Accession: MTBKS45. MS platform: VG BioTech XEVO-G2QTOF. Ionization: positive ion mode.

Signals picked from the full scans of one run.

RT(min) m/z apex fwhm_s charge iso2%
4.94 809.333 5.3e2 1 - -
4.94 793.326 4.9e2 1 - -
4.94 631.149 3.4e2 1 - -
4.94 158.005 3.2e2 1 - -
4.94 592.182 3.2e2 3 - -
4.94 231.052 3.0e2 4 - -
4.94 351.108 5.5e2 1 1 -
4.94 154.990 3.3e2 1 - -
4.94 809.323 4.9e2 1 - -
4.94 112.016 4.7e2 1 - -
4.95 171.992 3.7e2 2 - -
4.95 141.960 4.6e2 2 - -
4.95 236.170 3.7e2 3 - -
4.95 199.993 2.8e2 1 - -
4.95 202.126 6.0e2 2 1 -
4.96 457.213 4.3e2 1 - -
4.97 202.129 3.9e2 2 - -
4.97 209.155 6.3e2 3 - -
4.97 335.061 4.4e2 2 - -
4.98 113.964 4.2e2 1 - -
4.98 457.204 5.8e2 1 - -
4.99 158.003 3.8e2 2 - -
5.00 169.979 3.6e2 3 - -
5.00 279.095 3.3e2 1 - -
5.02 171.995 2.9e2 4 - -
5.03 133.101 4.9e2 1 - -
5.03 199.991 3.5e2 2 - -
5.03 495.160 2.8e2 1 - -
5.03 457.210 6.3e2 2 - -
5.04 455.160 3.6e2 1 - -
5.04 159.967 2.9e2 2 - -
5.05 458.212 2.7e2 1 - -
5.05 112.018 5.4e2 5 - -
5.05 421.183 3.3e2 1 - -
5.05 169.977 2.8e2 1 - -
5.05 199.987 3.6e2 1 - -
5.06 209.155 3.2e2 1 - -
5.06 207.157 3.3e2 1 - -
5.06 182.985 3.2e2 1 - -
5.06 133.102 3.2e2 1 - -
